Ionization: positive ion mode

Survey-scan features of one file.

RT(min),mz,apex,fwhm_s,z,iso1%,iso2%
0.49,417.298,2.3e4,10,-,-,-
0.49,446.162,2.1e4,7,-,-,-
0.49,434.401,1.9e4,9,-,-,-
0.49,446.956,1.6e4,6,-,-,-
0.49,440.267,1.6e4,9,-,-,-
0.50,417.336,1.1e5,10,-,-,-
0.50,434.691,9.4e4,10,-,-,-
0.50,426.467,8.6e4,10,-,-,-
0.50,443.388,8.3e4,10,1,27,-
0.50,421.344,7.0e4,10,-,-,-
0.50,437.302,6.4e4,10,1,36,39
0.50,431.350,5.9e4,10,-,-,-
0.50,442.358,5.9e4,10,-,-,-
0.50,431.386,5.5e4,10,-,-,-
0.50,400.359,5.3e4,10,-,-,-
0.50,414.216,4.0e4,10,-,-,-
0.50,424.415,3.6e4,10,-,-,-
0.50,430.888,3.5e4,10,-,-,-
0.50,424.346,3.2e4,10,-,-,-
0.50,445.256,3.1e4,10,-,-,-
0.50,445.099,3.0e4,10,-,-,-
0.50,410.436,2.6e4,10,-,-,-
0.50,421.202,2.6e4,10,-,-,-
0.50,448.379,2.2e4,10,-,-,-
0.50,416.723,1.8e4,10,-,-,-
0.50,408.910,1.7e4,10,-,-,-
0.50,442.462,1.6e4,10,-,-,-
0.50,403.112,1.5e4,3,-,-,-
0.50,440.338,1.5e4,10,-,-,-
0.52,416.147,1.1e5,10,-,-,-
0.52,444.673,8.7e4,10,-,-,-
0.52,429.428,8.6e4,10,-,-,-
0.52,437.435,8.1e4,10,-,-,-
0.52,403.281,6.1e4,10,-,-,-
0.52,402.359,5.4e4,10,3,103,-
0.52,440.408,5.3e4,10,-,-,-
0.52,436.341,5.0e4,10,-,-,-
0.52,428.337,4.1e4,10,-,-,-
0.52,404.278,3.8e4,10,-,-,-
0.52,411.288,3.2e4,10,-,-,-
0.52,412.250,3.1e4,10,-,-,-
0.52,415.434,3.0e4,10,-,-,-
0.52,445.183,2.7e4,10,-,-,-
0.52,435.325,2.2e4,10,-,-,-
0.52,440.285,1.9e4,10,-,-,-
0.55,479.411,1.2e5,9,1,26,-
0.55,463.202,1.2e5,9,-,-,-
0.55,454.498,1.2e5,9,-,-,-
0.55,489.429,1.1e5,9,1,51,-
0.55,455.293,9.5e4,9,-,-,-
0.55,455.353,8.0e4,9,1,36,-
0.55,478.384,7.9e4,9,-,-,-
0.55,491.316,6.3e4,9,-,-,-
0.55,491.862,5.7e4,9,-,-,-
0.55,493.982,5.0e4,9,-,-,-
0.55,462.435,4.4e4,9,-,-,-
0.55,488.324,4.2e4,9,-,-,-
0.55,488.412,3.7e4,9,-,-,-
0.55,477.281,3.4e4,9,-,-,-
0.55,466.427,3.1e4,9,-,-,-
0.55,460.931,3.0e4,9,-,-,-
0.55,483.254,2.9e4,9,-,-,-
0.55,493.903,2.8e4,9,-,-,-
0.55,467.276,2.8e4,9,-,-,-
0.55,464.270,2.8e4,9,-,-,-
0.55,462.930,2.5e4,9,-,-,-
0.55,466.317,2.4e4,9,-,-,-
0.55,491.984,2.1e4,9,-,-,-
0.55,487.870,1.8e4,6,-,-,-
0.55,484.508,1.7e4,9,-,-,-
0.56,461.361,1.2e5,9,1,23,-
0.56,486.362,9.8e4,9,-,-,-
0.56,462.267,9.6e4,9,-,-,-
0.56,452.395,8.9e4,9,-,-,-
0.56,493.313,8.8e4,9,-,-,-
0.56,466.352,8.5e4,9,-,-,-
0.56,485.304,7.2e4,9,-,-,-
0.56,491.947,6.9e4,9,-,-,-
0.56,481.311,6.7e4,9,-,-,-
0.56,473.399,6.3e4,9,2,31,-
0.56,456.295,6.2e4,9,-,-,-
0.56,497.430,6.1e4,9,-,-,-
0.56,479.446,5.7e4,9,-,-,-
0.56,482.494,5.2e4,9,-,-,-
0.56,496.942,4.8e4,9,-,-,-
0.56,483.382,4.4e4,9,-,-,-
0.56,493.350,4.4e4,9,-,-,-
0.56,493.278,4.3e4,9,-,-,-
0.56,474.682,3.8e4,9,-,-,-
0.56,484.472,3.8e4,9,-,-,-
0.56,490.962,3.3e4,9,-,-,-
0.56,453.318,3.2e4,9,-,-,-
0.56,488.213,3.1e4,9,-,-,-
0.56,462.620,3.0e4,9,-,-,-
0.56,475.173,2.7e4,9,-,-,-
0.56,487.912,2.6e4,9,-,-,-
0.56,494.954,2.5e4,9,-,-,-
0.56,464.338,2.5e4,9,-,-,-
0.56,475.250,2.5e4,8,-,-,-
0.56,499.338,2.4e4,9,-,-,-
0.56,455.209,2.3e4,6,-,-,-
0.56,484.326,2.2e4,9,-,-,-
0.56,494.389,2.1e4,9,-,-,-
0.56,451.282,2.1e4,9,-,-,-
0.56,493.862,2.0e4,9,-,-,-
0.56,476.354,1.8e4,5,-,-,-
0.58,451.231,9.9e4,9,-,-,-
0.58,481.241,6.5e4,9,1,30,-
0.58,464.356,6.3e4,9,-,-,-
0.58,491.446,5.4e4,9,-,-,-
0.58,470.310,5.3e4,9,-,-,-
0.58,486.384,5.2e4,9,-,-,-
0.58,461.208,5.2e4,9,-,-,-
0.58,480.443,3.9e4,9,-,-,-
0.58,464.449,3.8e4,9,-,-,-
0.58,476.330,3.7e4,9,-,-,-
0.58,488.111,3.2e4,9,-,-,-
0.58,491.839,2.6e4,9,-,-,-
0.58,460.272,2.5e4,9,-,-,-
0.58,453.486,2.3e4,9,-,-,-
0.58,482.194,2.1e4,9,-,-,-
0.58,487.081,2.0e4,9,-,-,-
0.58,476.596,1.9e4,9,-,-,-
0.58,458.231,1.8e4,7,-,-,-
0.59,461.434,8.8e4,9,-,-,-
0.59,451.362,8.1e4,9,1,23,54
0.59,453.429,7.9e4,9,-,-,-
0.59,453.394,7.7e4,9,-,-,-
0.59,480.549,6.4e4,9,1,41,-
0.59,471.420,6.2e4,9,-,-,-
0.59,480.352,6.2e4,9,-,-,-
0.59,490.467,5.8e4,9,-,-,-
0.59,482.404,5.1e4,9,-,-,-
0.59,477.334,4.6e4,9,-,-,-
0.59,452.227,4.4e4,9,-,-,-
0.59,470.688,4.1e4,9,-,-,-
0.59,480.242,4.1e4,9,-,-,-
0.59,486.632,4.0e4,9,-,-,-
0.59,475.298,3.7e4,9,-,-,-
0.59,482.613,3.5e4,9,-,-,-
0.59,465.804,3.3e4,9,-,-,-
0.59,484.752,3.2e4,9,-,-,-
0.59,495.511,3.2e4,9,-,-,-
0.59,451.415,2.8e4,9,-,-,-
0.59,478.986,2.4e4,6,-,-,-
0.59,454.301,2.3e4,9,-,-,-
0.59,472.364,2.3e4,8,-,-,-
0.59,494.251,2.1e4,9,-,-,-
0.59,472.258,2.1e4,8,-,-,-
0.59,477.174,2.0e4,9,-,-,-
0.59,458.296,1.9e4,9,-,-,-
0.59,450.981,1.7e4,7,-,-,-
0.60,492.649,1.0e5,9,-,-,-
0.60,494.428,9.9e4,9,-,-,-
0.60,463.267,8.3e4,9,-,-,-
0.60,476.306,8.2e4,9,-,-,-
0.60,468.413,7.9e4,9,2,76,-
0.60,451.201,7.8e4,9,-,-,-
0.60,494.530,7.3e4,9,-,-,-
0.60,456.421,6.0e4,9,1,48,-
0.60,476.452,5.6e4,9,-,-,-
0.60,472.684,5.4e4,9,-,-,-
0.60,471.366,4.3e4,9,-,-,-
0.60,457.000,3.2e4,9,-,-,-
0.60,477.216,2.9e4,9,-,-,-
0.60,473.046,2.8e4,9,-,-,-
0.60,486.434,2.6e4,9,-,-,-
0.60,488.632,2.1e4,9,-,-,-
0.61,488.452,1.2e5,9,-,-,-
0.61,450.665,1.1e5,9,-,-,-
0.61,470.332,1.1e5,9,-,-,-
0.61,474.871,1.0e5,9,1,28,-
0.61,477.392,6.9e4,9,-,-,-
0.61,487.322,6.4e4,9,-,-,-
0.61,471.329,6.4e4,9,-,-,-
0.61,470.259,6.3e4,9,-,-,-
0.61,495.474,6.0e4,9,-,-,-
0.61,499.374,5.3e4,9,-,-,-
0.61,459.273,4.2e4,9,-,-,-
0.61,494.646,4.1e4,9,-,-,-
0.61,492.482,4.0e4,9,-,-,-
0.61,457.072,4.0e4,9,-,-,-
0.61,471.069,3.4e4,9,-,-,-
0.61,486.749,3.1e4,9,-,-,-
0.61,466.499,2.8e4,9,-,-,-
0.61,471.048,2.7e4,9,-,-,-
0.61,454.822,2.7e4,9,-,-,-
0.61,492.550,2.6e4,9,-,-,-
0.61,461.177,2.6e4,9,-,-,-
0.61,495.227,2.4e4,9,-,-,-
0.61,465.927,2.4e4,9,-,-,-
0.61,497.381,2.2e4,9,-,-,-
0.61,459.159,1.9e4,9,-,-,-
0.61,499.929,1.9e4,9,-,-,-
0.61,467.174,1.9e4,8,-,-,-
0.61,494.708,1.8e4,6,-,-,-
0.61,454.281,1.6e4,7,-,-,-
0.62,491.233,8.5e4,9,-,-,-
0.62,466.639,7.1e4,9,-,-,-
0.62,461.338,6.8e4,9,-,-,-
0.62,461.303,5.5e4,9,-,-,-
0.62,463.413,4.4e4,9,-,-,-
0.62,479.312,4.2e4,9,-,-,-
0.62,452.519,2.6e4,9,-,-,-
0.62,490.887,2.4e4,9,-,-,-
0.62,494.587,2.3e4,8,-,-,-
0.62,494.882,2.3e4,9,-,-,-
0.62,489.056,2.1e4,9,-,-,-
0.62,462.498,2.1e4,9,-,-,-
0.62,456.335,2.1e4,9,-,-,-
0.62,465.167,1.8e4,7,-,-,-
0.62,460.202,1.7e4,6,-,-,-
0.62,483.496,1.7e4,9,-,-,-
0.63,463.319,9.5e4,9,-,-,-
0.63,496.343,8.3e4,9,-,-,-
0.63,489.864,7.7e4,9,-,-,-
0.63,458.331,7.1e4,9,-,-,-
0.63,482.347,6.0e4,9,-,-,-
0.63,499.311,5.6e4,9,-,-,-
0.63,462.392,5.4e4,9,-,-,-
0.63,481.401,5.2e4,9,-,-,-
0.63,451.251,5.1e4,9,-,-,-
0.63,479.391,4.4e4,9,-,-,-
0.63,479.371,4.0e4,9,-,-,-
0.63,498.342,3.5e4,9,-,-,-
0.63,482.862,3.3e4,9,-,-,-
0.63,495.326,3.3e4,9,-,-,-
0.63,496.614,3.2e4,9,-,-,-
0.63,457.185,3.0e4,9,-,-,-
0.63,461.286,2.9e4,9,-,-,-
0.63,474.396,2.7e4,9,-,-,-
0.63,498.286,2.2e4,9,-,-,-
0.63,493.883,2.0e4,9,-,-,-
0.63,463.808,2.0e4,9,-,-,-
0.63,483.308,2.0e4,4,-,-,-
0.63,477.246,2.0e4,9,-,-,-
0.63,457.309,2.0e4,4,-,-,-
0.63,469.273,1.9e4,9,-,-,-
0.63,489.038,1.8e4,6,-,-,-
0.65,474.327,1.1e5,9,-,-,-
0.65,492.882,9.6e4,9,2,65,-
0.65,482.428,8.3e4,9,-,-,-
0.65,464.924,7.3e4,9,-,-,-
0.65,483.178,7.0e4,9,-,-,-
0.65,475.376,6.9e4,9,2,40,-
0.65,484.635,5.9e4,9,-,-,-
0.65,480.615,5.6e4,9,-,-,-
0.65,482.638,5.5e4,9,-,-,-
0.65,457.366,5.1e4,9,-,-,-
0.65,456.627,5.0e4,9,-,-,-
0.65,486.999,4.5e4,9,-,-,-
0.65,468.207,4.1e4,9,-,-,-
0.65,477.428,3.7e4,9,1,51,-
0.65,481.777,3.6e4,9,-,-,-
0.65,472.313,3.5e4,9,-,-,-
0.65,479.331,3.3e4,9,-,-,-
0.65,460.311,3.2e4,9,-,-,-
0.65,480.332,3.0e4,9,-,-,-
0.65,451.303,2.6e4,9,-,-,-
0.65,474.598,2.6e4,9,-,-,-
0.65,476.621,2.4e4,9,-,-,-
0.65,482.528,2.3e4,7,-,-,-
0.65,456.191,2.2e4,8,-,-,-
0.65,463.131,2.1e4,9,-,-,-
0.65,472.290,2.0e4,8,-,-,-
0.65,481.387,1.9e4,9,-,-,-
0.65,469.480,1.9e4,9,-,-,-
0.65,469.864,1.8e4,9,-,-,-
0.65,468.228,1.7e4,8,-,-,-
0.66,455.334,7.3e4,9,-,-,-
0.66,485.433,6.6e4,9,-,-,-
0.66,483.366,6.5e4,9,-,-,-
0.66,478.468,5.3e4,9,-,-,-
0.66,465.952,5.2e4,9,-,-,-
0.66,453.336,4.7e4,9,-,-,-
0.66,473.303,4.4e4,9,-,-,-
0.66,455.166,4.4e4,9,3,97,-
0.66,478.534,4.1e4,9,-,-,-
0.66,490.389,3.6e4,9,-,-,-
0.66,473.066,3.6e4,9,-,-,-
0.66,494.315,3.3e4,9,-,-,-
0.66,461.252,3.3e4,9,-,-,-
0.66,466.921,2.9e4,9,-,-,-
0.66,458.708,2.9e4,9,-,-,-
0.66,458.931,2.7e4,9,-,-,-
0.66,495.366,2.4e4,9,-,-,-
0.66,483.417,2.4e4,7,-,-,-
0.66,491.261,2.2e4,9,-,-,-
0.66,462.322,2.1e4,9,-,-,-
0.66,457.777,2.1e4,8,-,-,-
0.66,452.204,1.9e4,4,-,-,-
0.66,469.443,1.8e4,6,-,-,-
0.67,475.351,9.3e4,9,-,-,-
0.67,481.516,7.6e4,9,-,-,-
0.67,461.936,6.7e4,9,-,-,-
0.67,458.624,6.4e4,9,-,-,-
0.67,496.571,5.1e4,9,3,93,-
0.67,491.370,4.8e4,9,-,-,-
0.67,493.406,4.7e4,9,-,-,-
0.67,456.711,3.9e4,9,-,-,-
0.67,464.431,3.5e4,9,-,-,-
0.67,468.635,3.2e4,9,-,-,-
0.67,459.251,2.7e4,9,-,-,-
0.67,490.865,2.7e4,9,-,-,-
0.67,454.630,2.5e4,9,-,-,-
0.67,491.427,2.4e4,5,-,-,-
0.67,454.370,1.7e4,5,-,-,-
0.68,465.350,1.1e5,9,-,-,-
0.68,498.363,1.1e5,9,-,-,-
0.68,493.248,9.7e4,9,-,-,-
0.68,478.619,5.1e4,9,-,-,-
0.68,467.350,4.6e4,9,-,-,-
0.68,492.917,3.6e4,9,-,-,-
0.68,455.386,3.6e4,9,-,-,-
0.68,499.891,3.4e4,9,-,-,-
0.68,498.523,3.4e4,9,-,-,-
0.68,464.953,3.1e4,9,-,-,-
0.68,460.381,2.7e4,9,-,-,-
0.68,462.901,2.4e4,9,-,-,-
0.68,458.400,2.0e4,9,-,-,-
0.68,475.154,1.7e4,9,-,-,-
0.72,532.438,1.2e5,9,-,-,-
0.72,546.494,1.1e5,9,-,-,-
0.72,516.581,9.7e4,9,-,-,-
0.72,513.506,9.6e4,9,-,-,-
0.72,539.595,9.3e4,9,-,-,-
0.72,529.407,8.9e4,9,-,-,-
0.72,520.579,8.7e4,9,-,-,-
0.72,544.478,7.3e4,9,-,-,-
0.72,501.535,7.1e4,9,-,-,-
0.72,536.453,7.0e4,9,-,-,-
0.72,523.864,6.7e4,4,-,-,-
0.72,527.520,6.1e4,3,-,-,-
0.72,507.567,4.1e4,7,-,-,-
0.73,532.262,1.1e5,9,-,-,-
0.73,535.505,9.1e4,9,-,-,-
0.73,535.510,9.1e4,9,-,-,-
0.73,527.559,8.8e4,9,-,-,-
0.73,503.443,8.8e4,9,-,-,-
0.73,502.499,8.4e4,8,-,-,-
0.73,512.245,8.2e4,9,-,-,-
0.73,518.461,7.9e4,9,-,-,-
0.73,534.489,7.9e4,9,-,-,-
0.73,509.883,7.2e4,8,-,-,-
0.73,518.581,6.8e4,9,-,-,-
0.73,526.292,6.7e4,9,-,-,-
0.73,534.557,6.4e4,9,-,-,-
0.73,501.355,6.3e4,9,-,-,-
0.73,531.004,5.9e4,7,-,-,-
0.73,505.460,5.9e4,8,-,-,-
0.73,514.316,5.2e4,7,-,-,-
0.74,536.505,1.2e5,9,-,-,-
0.74,539.392,1.1e5,9,-,-,-
0.74,518.606,9.5e4,9,-,-,-
0.74,526.594,9.4e4,9,-,-,-
0.74,530.383,8.4e4,9,-,-,-
0.74,516.331,7.7e4,9,-,-,-
0.74,521.380,7.5e4,9,-,-,-
0.74,542.569,6.2e4,9,-,-,-
0.74,519.979,5.6e4,9,-,-,-
0.74,527.443,5.4e4,5,-,-,-
0.74,525.011,5.4e4,9,-,-,-
0.74,522.380,5.1e4,9,-,-,-
0.74,507.206,5.1e4,6,-,-,-
0.74,536.610,4.5e4,6,-,-,-
0.74,500.316,4.2e4,8,-,-,-
0.75,534.923,1.0e5,9,-,-,-
0.75,543.329,9.8e4,9,-,-,-
0.75,524.453,9.3e4,9,-,-,-
0.75,514.586,9.2e4,9,-,-,-
0.75,540.597,8.7e4,9,-,-,-
0.75,525.891,7.7e4,8,-,-,-
0.75,508.476,6.9e4,9,-,-,-
0.75,504.605,6.6e4,9,-,-,-
0.75,509.360,5.4e4,6,-,-,-
0.75,534.144,5.2e4,9,-,-,-
0.75,515.372,5.1e4,6,-,-,-
0.77,500.609,1.1e5,9,-,-,-
0.77,502.606,9.9e4,9,-,-,-
0.77,503.407,8.3e4,9,-,-,-
0.77,544.617,8.1e4,9,-,-,-
0.77,514.337,7.6e4,9,-,-,-
0.77,516.419,6.8e4,9,-,-,-
0.77,522.418,4.8e4,5,-,-,-
0.78,548.901,1.1e5,9,-,-,-
0.78,507.402,9.4e4,8,-,-,-
0.78,506.386,6.5e4,9,-,-,-
0.78,503.895,5.1e4,6,-,-,-
0.78,500.975,4.3e4,9,-,-,-
0.78,547.324,4.1e4,8,-,-,-
0.79,508.400,1.0e5,9,-,-,-
0.79,503.085,9.1e4,8,-,-,-
0.79,543.905,6.8e4,9,-,-,-
0.79,532.387,6.6e4,9,-,-,-
0.79,549.338,6.5e4,9,-,-,-
0.79,509.381,5.5e4,7,-,-,-
0.80,526.520,1.1e5,9,-,-,-
0.80,518.353,1.1e5,9,-,-,-
0.80,518.320,9.3e4,9,-,-,-
0.80,503.333,8.5e4,9,-,-,-
